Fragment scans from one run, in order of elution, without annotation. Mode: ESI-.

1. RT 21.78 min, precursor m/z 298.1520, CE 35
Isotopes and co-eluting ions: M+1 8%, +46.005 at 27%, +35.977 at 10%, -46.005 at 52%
[
252.174 (100)
]

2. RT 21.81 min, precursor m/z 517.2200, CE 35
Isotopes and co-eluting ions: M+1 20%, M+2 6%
[
499.375 (100)
388.325 (14)
370.196 (8)
257.218 (5)
481.204 (3)
]

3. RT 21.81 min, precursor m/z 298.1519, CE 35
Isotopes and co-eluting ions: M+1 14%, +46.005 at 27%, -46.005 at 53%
[
252.215 (100)
]

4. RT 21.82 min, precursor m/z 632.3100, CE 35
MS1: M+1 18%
[
614.337 (100)
597.424 (44)
613.331 (30)
596.370 (12)
595.422 (4)
468.253 (4)
370.308 (3)
]

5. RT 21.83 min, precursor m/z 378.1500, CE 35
[
288.107 (100)
249.041 (97)
360.285 (46)
240.909 (34)
128.078 (34)
125.033 (30)
334.043 (29)
289.995 (29)
205.031 (20)
266.043 (17)
154.087 (16)
293.293 (14)
317.191 (13)
316.032 (13)
]

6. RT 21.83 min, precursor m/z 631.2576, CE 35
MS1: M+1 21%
[
614.335 (100)
613.335 (70)
597.435 (41)
595.361 (11)
596.362 (9)
467.182 (5)
]

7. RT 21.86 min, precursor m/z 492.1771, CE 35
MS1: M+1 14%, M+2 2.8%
[
363.252 (100)
448.297 (61)
319.251 (57)
475.265 (23)
474.219 (15)
458.290 (10)
473.181 (9)
378.303 (9)
447.549 (7)
302.184 (6)
346.191 (6)
431.240 (6)
259.077 (3)
242.180 (3)
]

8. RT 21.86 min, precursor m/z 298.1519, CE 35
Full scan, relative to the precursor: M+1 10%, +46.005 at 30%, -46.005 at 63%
[
252.204 (100)
]

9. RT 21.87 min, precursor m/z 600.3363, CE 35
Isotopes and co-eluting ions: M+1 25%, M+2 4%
[
241.130 (100)
243.237 (54)
583.368 (48)
582.421 (44)
340.214 (36)
581.761 (16)
453.355 (15)
556.563 (14)
259.279 (11)
358.378 (9)
338.189 (6)
224.102 (6)
197.223 (5)
565.746 (4)
]

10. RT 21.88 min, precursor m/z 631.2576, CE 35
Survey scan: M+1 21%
[
614.368 (100)
613.353 (66)
597.463 (36)
596.463 (18)
595.337 (9)
467.209 (4)
]

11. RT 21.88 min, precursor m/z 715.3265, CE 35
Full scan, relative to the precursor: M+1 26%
[
697.408 (100)
454.306 (28)
698.449 (19)
679.399 (13)
339.285 (6)
436.311 (5)
583.061 (5)
600.520 (5)
568.460 (3)
]

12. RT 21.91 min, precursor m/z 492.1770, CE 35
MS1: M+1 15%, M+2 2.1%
[
363.249 (100)
448.256 (67)
319.152 (61)
475.313 (26)
474.200 (12)
458.111 (10)
302.116 (8)
431.257 (6)
378.218 (6)
473.113 (6)
346.214 (4)
345.265 (4)
259.178 (3)
285.161 (3)
]

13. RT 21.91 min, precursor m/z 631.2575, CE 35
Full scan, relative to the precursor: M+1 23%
[
613.303 (100)
614.340 (87)
597.471 (38)
595.306 (16)
596.327 (10)
467.240 (5)
369.339 (4)
468.278 (4)
]

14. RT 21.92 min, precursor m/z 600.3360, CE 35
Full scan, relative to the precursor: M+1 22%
[
241.230 (100)
583.340 (30)
582.426 (28)
340.344 (24)
197.214 (16)
243.182 (14)
259.163 (9)
453.227 (8)
556.324 (8)
224.110 (6)
244.293 (6)
321.080 (4)
581.047 (4)
358.190 (3)
]

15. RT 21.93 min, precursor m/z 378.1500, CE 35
[
288.163 (100)
249.089 (77)
360.162 (54)
334.369 (39)
125.002 (33)
265.982 (31)
127.901 (24)
332.075 (23)
160.911 (21)
240.987 (19)
293.192 (19)
232.169 (18)
263.134 (12)
342.269 (10)
]

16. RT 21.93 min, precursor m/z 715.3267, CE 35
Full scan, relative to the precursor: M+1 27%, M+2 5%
[
697.370 (100)
454.323 (28)
698.423 (15)
679.421 (11)
600.469 (8)
339.317 (8)
582.392 (6)
357.382 (4)
680.349 (4)
436.175 (3)
]

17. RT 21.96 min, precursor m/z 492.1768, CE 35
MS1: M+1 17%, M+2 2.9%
[
363.200 (100)
448.231 (67)
319.212 (64)
475.311 (24)
474.315 (12)
378.237 (10)
458.152 (9)
302.219 (5)
473.208 (5)
431.321 (5)
345.103 (4)
214.029 (4)
346.244 (3)
]

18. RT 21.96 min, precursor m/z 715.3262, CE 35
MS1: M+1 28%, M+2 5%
[
697.370 (100)
454.415 (26)
698.465 (12)
679.417 (9)
339.239 (8)
600.507 (4)
680.401 (4)
357.400 (3)
]

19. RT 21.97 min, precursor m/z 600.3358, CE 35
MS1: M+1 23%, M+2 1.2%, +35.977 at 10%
[
241.135 (100)
583.308 (55)
340.244 (48)
582.492 (43)
243.230 (31)
556.351 (18)
259.198 (10)
224.155 (10)
197.128 (9)
538.534 (9)
453.372 (8)
470.681 (8)
581.252 (7)
484.291 (6)
]

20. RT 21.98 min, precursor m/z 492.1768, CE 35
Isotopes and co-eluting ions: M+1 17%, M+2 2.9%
[
363.159 (100)
448.231 (58)
319.166 (53)
364.194 (31)
475.244 (27)
449.304 (26)
320.271 (17)
378.257 (10)
476.282 (10)
474.229 (8)
346.218 (6)
458.190 (6)
345.001 (5)
360.214 (5)
]

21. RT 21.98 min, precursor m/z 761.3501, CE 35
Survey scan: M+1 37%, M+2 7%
[
743.381 (100)
726.472 (48)
597.419 (19)
614.448 (9)
558.272 (8)
725.648 (7)
744.433 (7)
632.408 (6)
646.514 (5)
]

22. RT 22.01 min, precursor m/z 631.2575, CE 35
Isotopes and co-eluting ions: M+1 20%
[
613.421 (100)
595.278 (20)
467.206 (7)
369.360 (6)
612.783 (5)
]

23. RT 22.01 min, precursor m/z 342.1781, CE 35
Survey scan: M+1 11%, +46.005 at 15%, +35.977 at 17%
[
227.143 (100)
226.175 (84)
324.016 (38)
327.231 (21)
131.101 (17)
208.976 (14)
298.078 (14)
323.332 (14)
131.964 (12)
268.096 (8)
296.888 (6)
244.142 (6)
210.898 (5)
253.767 (4)
]

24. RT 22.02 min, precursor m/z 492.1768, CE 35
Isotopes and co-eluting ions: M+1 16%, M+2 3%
[
363.160 (100)
319.198 (60)
448.267 (58)
364.180 (54)
449.364 (41)
475.274 (33)
320.167 (27)
476.300 (18)
474.098 (10)
459.278 (8)
458.131 (7)
302.093 (6)
378.147 (5)
346.200 (5)
]

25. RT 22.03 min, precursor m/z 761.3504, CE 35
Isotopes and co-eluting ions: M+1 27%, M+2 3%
[
743.396 (100)
726.487 (36)
597.432 (14)
632.460 (12)
744.371 (9)
614.454 (7)
646.385 (6)
596.722 (3)
]

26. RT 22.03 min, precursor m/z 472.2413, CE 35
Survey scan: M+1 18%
[
454.289 (100)
455.184 (42)
357.344 (39)
343.299 (37)
339.211 (25)
340.307 (9)
325.206 (8)
436.173 (4)
209.171 (4)
228.261 (4)
]

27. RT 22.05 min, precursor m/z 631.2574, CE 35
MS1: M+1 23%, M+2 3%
[
613.322 (100)
595.261 (17)
467.226 (7)
369.213 (5)
]

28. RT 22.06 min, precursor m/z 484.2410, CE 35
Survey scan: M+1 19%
[
355.304 (100)
337.203 (17)
293.273 (6)
294.213 (6)
227.163 (5)
238.132 (5)
]

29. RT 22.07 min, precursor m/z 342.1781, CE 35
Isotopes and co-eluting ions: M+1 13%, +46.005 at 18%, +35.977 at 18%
[
227.340 (100)
]

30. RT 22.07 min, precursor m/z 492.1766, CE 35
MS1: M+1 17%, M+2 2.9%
[
363.151 (100)
448.235 (50)
319.166 (47)
364.244 (34)
449.193 (28)
475.248 (27)
320.242 (18)
476.294 (9)
474.132 (8)
458.213 (7)
378.253 (6)
302.271 (5)
459.174 (4)
360.155 (4)
]

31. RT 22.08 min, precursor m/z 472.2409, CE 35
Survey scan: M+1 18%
[
454.301 (100)
357.293 (33)
455.324 (32)
343.404 (30)
339.233 (27)
228.227 (10)
340.308 (5)
325.265 (5)
436.196 (4)
]

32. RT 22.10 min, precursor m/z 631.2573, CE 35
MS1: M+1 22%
[
613.306 (100)
595.294 (15)
467.234 (6)
369.314 (5)
]

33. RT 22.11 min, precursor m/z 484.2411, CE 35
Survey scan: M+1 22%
[
355.318 (100)
337.210 (17)
294.249 (6)
227.145 (5)
293.246 (5)
238.112 (5)
309.318 (4)
]

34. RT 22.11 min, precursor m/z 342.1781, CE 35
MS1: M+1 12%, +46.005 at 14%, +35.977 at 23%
[
227.247 (100)
226.118 (29)
295.951 (21)
324.294 (14)
146.090 (9)
323.669 (7)
274.128 (6)
239.165 (6)
208.221 (6)
240.024 (5)
325.349 (4)
282.065 (4)
306.221 (4)
307.035 (4)
]

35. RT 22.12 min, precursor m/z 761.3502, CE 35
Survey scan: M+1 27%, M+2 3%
[
743.424 (100)
726.366 (43)
597.442 (14)
614.229 (12)
558.474 (11)
632.252 (9)
744.465 (5)
725.366 (5)
646.405 (4)
]

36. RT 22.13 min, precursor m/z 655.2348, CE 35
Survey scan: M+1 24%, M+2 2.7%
[
513.291 (100)
557.279 (67)
637.374 (16)
636.330 (16)
309.261 (7)
495.314 (6)
539.393 (6)
619.336 (6)
620.297 (5)
229.007 (3)
483.386 (3)
]

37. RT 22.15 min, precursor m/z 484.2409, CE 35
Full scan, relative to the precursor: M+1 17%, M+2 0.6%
[
355.262 (100)
337.193 (14)
227.148 (6)
294.317 (5)
238.189 (4)
309.346 (4)
293.258 (3)
]

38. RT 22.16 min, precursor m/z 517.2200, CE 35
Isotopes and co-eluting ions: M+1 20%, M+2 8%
[
499.266 (100)
388.317 (13)
370.259 (10)
257.187 (6)
481.277 (4)
241.156 (3)
]

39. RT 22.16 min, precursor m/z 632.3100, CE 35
[
614.312 (100)
613.348 (40)
597.410 (38)
596.321 (13)
595.293 (7)
468.230 (5)
467.255 (3)
]

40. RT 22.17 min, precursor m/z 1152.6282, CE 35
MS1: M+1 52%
[
1134.646 (100)
628.527 (39)
677.435 (28)
805.565 (28)
611.326 (18)
1015.710 (17)
491.491 (16)
796.552 (15)
756.505 (10)
540.419 (10)
523.365 (10)
1135.669 (9)
918.607 (8)
997.688 (7)
]

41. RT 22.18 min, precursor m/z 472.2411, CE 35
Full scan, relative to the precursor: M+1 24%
[
454.261 (100)
357.337 (41)
455.319 (31)
339.338 (27)
343.277 (21)
436.320 (7)
325.302 (7)
340.340 (6)
228.279 (6)
]

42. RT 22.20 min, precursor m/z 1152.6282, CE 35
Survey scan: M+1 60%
[
1134.618 (100)
628.394 (35)
677.425 (27)
805.613 (23)
1015.631 (17)
491.363 (17)
796.513 (16)
611.407 (15)
540.406 (11)
756.543 (10)
918.630 (9)
997.803 (9)
363.249 (8)
394.352 (8)
]

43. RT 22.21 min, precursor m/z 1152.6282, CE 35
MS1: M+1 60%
[
1134.652 (100)
1135.631 (64)
677.351 (36)
805.471 (35)
628.484 (35)
611.305 (22)
491.448 (22)
1015.659 (20)
796.448 (17)
540.385 (16)
997.541 (16)
756.575 (14)
629.551 (12)
1024.671 (11)
]

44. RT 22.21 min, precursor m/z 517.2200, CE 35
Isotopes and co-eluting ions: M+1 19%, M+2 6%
[
499.365 (100)
388.374 (13)
370.360 (8)
257.144 (4)
]

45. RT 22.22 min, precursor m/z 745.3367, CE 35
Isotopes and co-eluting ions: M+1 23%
[
727.345 (100)
709.381 (21)
581.183 (13)
710.497 (6)
612.326 (4)
599.289 (4)
692.306 (3)
]

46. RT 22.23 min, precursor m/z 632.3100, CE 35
[
614.369 (100)
597.389 (36)
613.318 (27)
596.376 (13)
595.496 (5)
468.252 (4)
]

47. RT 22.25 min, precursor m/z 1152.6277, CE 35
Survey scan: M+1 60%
[
1134.601 (100)
677.513 (33)
628.446 (33)
805.535 (28)
611.475 (20)
1015.691 (19)
796.454 (15)
491.471 (14)
540.470 (11)
756.518 (10)
997.594 (9)
918.652 (8)
1135.543 (8)
363.318 (8)
]

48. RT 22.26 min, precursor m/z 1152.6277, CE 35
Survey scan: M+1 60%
[
1134.630 (100)
1135.660 (65)
628.466 (39)
677.437 (34)
805.482 (30)
611.390 (29)
796.444 (21)
540.307 (19)
1015.660 (19)
491.381 (17)
629.516 (14)
918.605 (11)
363.361 (11)
997.704 (10)
]

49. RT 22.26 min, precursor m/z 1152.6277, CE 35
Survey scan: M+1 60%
[
1135.615 (100)
1136.692 (37)
629.495 (22)
678.378 (20)
806.570 (19)
677.397 (16)
611.453 (14)
612.391 (14)
797.406 (14)
1016.646 (14)
491.394 (12)
628.424 (12)
998.638 (10)
919.658 (10)
]

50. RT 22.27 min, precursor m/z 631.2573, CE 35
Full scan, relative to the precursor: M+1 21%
[
614.325 (100)
613.358 (88)
597.443 (33)
595.289 (13)
596.382 (10)
467.224 (5)
468.202 (4)
369.202 (3)
]

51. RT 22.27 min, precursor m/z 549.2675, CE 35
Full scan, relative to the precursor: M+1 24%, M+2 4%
[
531.336 (100)
403.339 (15)
257.179 (8)
385.115 (5)
513.309 (4)
]

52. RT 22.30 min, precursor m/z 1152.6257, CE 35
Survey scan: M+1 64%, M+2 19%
[
1134.630 (100)
1135.660 (51)
628.437 (41)
677.440 (32)
491.352 (23)
805.466 (23)
796.463 (21)
611.361 (19)
540.467 (15)
1015.662 (15)
918.580 (12)
629.535 (12)
997.574 (11)
756.462 (10)
]

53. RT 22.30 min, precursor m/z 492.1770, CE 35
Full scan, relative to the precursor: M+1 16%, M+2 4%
[
363.158 (100)
448.237 (67)
319.149 (60)
475.281 (28)
474.149 (11)
378.219 (7)
458.205 (7)
302.161 (6)
431.267 (6)
345.215 (4)
285.167 (4)
346.145 (4)
]

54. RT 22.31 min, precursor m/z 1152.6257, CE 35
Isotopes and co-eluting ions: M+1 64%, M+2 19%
[
1135.608 (100)
1136.707 (42)
629.474 (23)
678.440 (20)
806.502 (18)
628.500 (17)
797.433 (16)
612.486 (14)
611.420 (14)
677.415 (11)
919.615 (11)
1016.606 (11)
998.600 (10)
805.617 (9)
]

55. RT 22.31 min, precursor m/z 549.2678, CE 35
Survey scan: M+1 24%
[
531.344 (100)
403.278 (16)
257.248 (7)
513.460 (6)
385.089 (5)
]

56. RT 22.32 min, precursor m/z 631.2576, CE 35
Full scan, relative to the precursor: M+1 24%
[
614.492 (100)
597.436 (59)
596.411 (18)
613.617 (14)
468.303 (7)
]

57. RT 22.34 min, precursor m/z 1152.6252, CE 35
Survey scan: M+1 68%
[
1135.663 (100)
1136.676 (30)
678.412 (21)
629.490 (21)
806.512 (20)
628.473 (17)
797.478 (14)
677.372 (14)
1016.615 (14)
612.386 (13)
491.263 (12)
492.371 (11)
540.358 (10)
796.394 (9)
]

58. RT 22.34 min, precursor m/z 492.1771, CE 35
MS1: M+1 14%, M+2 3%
[
363.192 (100)
448.211 (63)
319.190 (56)
475.211 (22)
474.197 (8)
378.186 (7)
302.196 (6)
458.276 (6)
346.139 (4)
431.261 (4)
360.315 (3)
]

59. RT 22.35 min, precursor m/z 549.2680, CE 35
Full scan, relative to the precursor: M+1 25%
[
531.352 (100)
403.275 (15)
257.271 (13)
513.273 (4)
385.109 (3)
]

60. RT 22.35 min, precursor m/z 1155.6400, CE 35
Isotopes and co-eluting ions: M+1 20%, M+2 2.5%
[
1136.634 (100)
1137.672 (27)
629.494 (17)
807.587 (14)
1017.680 (13)
679.540 (13)
678.487 (12)
630.503 (11)
612.444 (11)
613.417 (9)
798.464 (9)
492.402 (8)
999.601 (8)
797.008 (7)
]

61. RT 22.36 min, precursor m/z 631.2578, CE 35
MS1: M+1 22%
[
614.348 (100)
613.315 (81)
597.348 (37)
596.297 (14)
595.296 (12)
467.264 (5)
369.280 (3)
]

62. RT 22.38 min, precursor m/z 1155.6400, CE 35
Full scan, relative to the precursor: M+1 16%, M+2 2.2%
[
1136.607 (100)
1137.659 (26)
629.577 (16)
678.427 (12)
1017.649 (12)
807.567 (11)
679.438 (11)
630.486 (10)
492.434 (9)
806.493 (9)
612.373 (9)
613.427 (7)
798.459 (7)
541.380 (7)
]

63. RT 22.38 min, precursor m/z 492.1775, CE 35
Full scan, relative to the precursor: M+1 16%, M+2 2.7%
[
363.218 (100)
448.230 (68)
319.244 (56)
475.309 (21)
474.315 (12)
378.309 (8)
458.139 (7)
431.132 (6)
285.197 (5)
346.192 (5)
302.176 (5)
360.290 (4)
]

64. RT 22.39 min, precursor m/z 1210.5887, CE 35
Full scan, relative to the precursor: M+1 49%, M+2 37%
[
1174.657 (100)
1112.541 (6)
1188.562 (3)
]

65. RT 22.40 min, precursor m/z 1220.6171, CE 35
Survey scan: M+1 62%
[
986.514 (100)
1202.432 (92)
1112.702 (52)
1176.400 (26)
405.060 (26)
965.495 (19)
]

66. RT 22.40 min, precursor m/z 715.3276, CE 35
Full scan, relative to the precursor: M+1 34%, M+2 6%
[
697.360 (100)
454.424 (27)
698.425 (15)
679.362 (15)
339.311 (6)
582.426 (5)
600.464 (5)
680.339 (5)
671.300 (4)
583.374 (3)
568.340 (3)
]

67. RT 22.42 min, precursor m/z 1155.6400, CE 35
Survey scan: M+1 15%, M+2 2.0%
[
1136.624 (100)
1137.642 (23)
629.479 (17)
679.447 (16)
678.475 (16)
806.523 (14)
1017.354 (14)
630.433 (13)
807.526 (12)
628.369 (11)
492.459 (11)
798.655 (11)
612.373 (8)
613.392 (8)
]

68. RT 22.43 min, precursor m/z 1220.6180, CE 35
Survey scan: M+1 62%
[
1140.113 (100)
892.431 (82)
986.339 (24)
]

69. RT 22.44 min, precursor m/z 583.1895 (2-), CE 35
[
534.353 (100)
534.962 (21)
447.882 (19)
1069.406 (18)
940.329 (13)
512.359 (12)
428.282 (9)
1070.488 (8)
460.922 (8)
896.453 (4)
941.378 (4)
]

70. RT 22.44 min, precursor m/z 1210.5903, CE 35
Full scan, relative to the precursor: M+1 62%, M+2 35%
[
1174.583 (100)
940.542 (6)
1192.633 (6)
863.707 (4)
976.550 (4)
1179.695 (4)
]

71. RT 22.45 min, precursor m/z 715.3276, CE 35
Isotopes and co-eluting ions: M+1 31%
[
697.366 (100)
454.304 (27)
698.397 (20)
679.396 (16)
600.465 (5)
339.280 (5)
357.391 (5)
436.276 (5)
680.311 (4)
582.431 (4)
]

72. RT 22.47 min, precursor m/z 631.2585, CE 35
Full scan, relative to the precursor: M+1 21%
[
613.298 (100)
595.375 (16)
467.278 (6)
369.319 (4)
]

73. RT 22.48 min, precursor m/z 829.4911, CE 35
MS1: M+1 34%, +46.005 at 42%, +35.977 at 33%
[
785.508 (100)
639.401 (5)
]

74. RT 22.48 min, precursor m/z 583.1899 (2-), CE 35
[
534.437 (100)
1069.375 (13)
447.976 (13)
940.379 (11)
428.395 (10)
460.886 (8)
512.303 (6)
519.037 (5)
1070.506 (5)
469.983 (4)
922.400 (4)
561.364 (3)
]

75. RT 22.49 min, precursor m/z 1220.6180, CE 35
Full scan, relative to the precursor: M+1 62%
[
902.159 (100)
1202.758 (92)
1104.380 (86)
1157.641 (84)
985.594 (69)
676.394 (63)
988.748 (52)
]

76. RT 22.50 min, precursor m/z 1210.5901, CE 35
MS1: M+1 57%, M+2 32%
[
1174.523 (100)
1112.620 (18)
563.467 (6)
1192.150 (5)
1037.688 (4)
975.219 (4)
854.378 (4)
1152.869 (3)
957.458 (3)
]

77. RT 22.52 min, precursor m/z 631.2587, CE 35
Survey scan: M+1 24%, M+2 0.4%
[
613.297 (100)
595.344 (15)
467.272 (7)
369.256 (4)
]

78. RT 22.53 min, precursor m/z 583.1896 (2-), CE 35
[
534.458 (100)
1069.436 (16)
447.897 (14)
940.240 (9)
512.486 (8)
428.294 (7)
519.410 (5)
460.977 (5)
435.456 (4)
1070.515 (4)
922.370 (4)
896.372 (3)
941.272 (3)
1087.446 (3)
]

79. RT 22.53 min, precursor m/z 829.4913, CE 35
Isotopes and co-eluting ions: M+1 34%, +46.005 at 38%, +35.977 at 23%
[
785.553 (100)
786.546 (42)
639.427 (6)
]

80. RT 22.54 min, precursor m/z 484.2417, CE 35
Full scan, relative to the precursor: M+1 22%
[
355.267 (100)
337.212 (14)
227.228 (6)
294.177 (5)
309.232 (5)
238.177 (5)
293.224 (4)
440.382 (4)
]

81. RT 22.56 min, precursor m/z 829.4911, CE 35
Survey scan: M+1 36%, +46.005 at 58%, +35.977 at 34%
[
785.543 (100)
639.520 (4)
]

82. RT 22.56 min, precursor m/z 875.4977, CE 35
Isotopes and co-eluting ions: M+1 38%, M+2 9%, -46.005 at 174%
[
857.408 (100)
795.431 (18)
811.466 (17)
789.568 (13)
831.509 (13)
683.412 (12)
517.220 (11)
629.400 (10)
832.382 (7)
725.407 (5)
]

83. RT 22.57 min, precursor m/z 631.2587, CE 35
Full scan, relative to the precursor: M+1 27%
[
613.317 (100)
595.291 (17)
467.297 (8)
369.345 (5)
]

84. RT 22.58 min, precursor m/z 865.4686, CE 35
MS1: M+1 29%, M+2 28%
[
829.689 (100)
847.578 (16)
829.038 (10)
793.222 (9)
665.274 (7)
803.714 (7)
846.637 (6)
644.373 (6)
691.350 (5)
830.619 (5)
561.598 (5)
817.684 (4)
763.112 (4)
848.327 (4)
]

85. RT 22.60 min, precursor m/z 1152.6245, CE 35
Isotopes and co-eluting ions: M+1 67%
[
1134.639 (100)
628.488 (36)
805.540 (28)
677.392 (25)
611.264 (21)
491.495 (19)
1015.574 (16)
796.579 (15)
540.469 (13)
756.612 (12)
918.536 (11)
997.574 (11)
900.640 (9)
659.515 (8)
]

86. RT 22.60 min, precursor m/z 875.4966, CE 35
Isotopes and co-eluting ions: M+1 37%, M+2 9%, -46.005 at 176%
[
857.556 (100)
777.489 (93)
733.660 (68)
760.552 (59)
741.103 (51)
811.371 (46)
511.202 (44)
831.871 (38)
810.414 (33)
855.497 (28)
670.492 (19)
839.807 (17)
491.108 (13)
631.449 (12)
]

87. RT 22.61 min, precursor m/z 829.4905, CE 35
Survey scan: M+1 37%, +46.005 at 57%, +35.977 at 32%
[
785.536 (100)
786.527 (42)
639.417 (7)
]

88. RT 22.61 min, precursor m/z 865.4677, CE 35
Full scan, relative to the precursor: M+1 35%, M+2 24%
[
829.581 (100)
835.537 (9)
613.140 (4)
846.529 (3)
]

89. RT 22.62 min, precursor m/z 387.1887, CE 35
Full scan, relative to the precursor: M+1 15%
[
369.231 (100)
223.090 (20)
351.234 (8)
145.063 (8)
241.157 (4)
]

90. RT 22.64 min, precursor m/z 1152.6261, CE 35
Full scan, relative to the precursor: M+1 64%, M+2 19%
[
1134.600 (100)
628.539 (31)
677.430 (28)
805.473 (26)
796.577 (19)
491.368 (18)
611.400 (18)
1015.558 (15)
540.472 (12)
918.674 (11)
997.515 (10)
756.547 (9)
659.438 (8)
1135.681 (7)
]

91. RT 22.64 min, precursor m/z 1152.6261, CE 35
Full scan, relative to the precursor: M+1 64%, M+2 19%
[
1134.612 (100)
1135.668 (64)
628.443 (44)
677.465 (37)
805.535 (34)
611.245 (24)
796.457 (23)
491.453 (21)
1015.656 (18)
540.365 (14)
629.562 (12)
997.506 (11)
659.550 (11)
523.484 (10)
]

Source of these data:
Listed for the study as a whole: food metagenome, blank sample
Instrument: LTQ-FT (Thermo Fisher Scientific)
Sample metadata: organism: food metagenome; food: Cheeses (processed)
Title: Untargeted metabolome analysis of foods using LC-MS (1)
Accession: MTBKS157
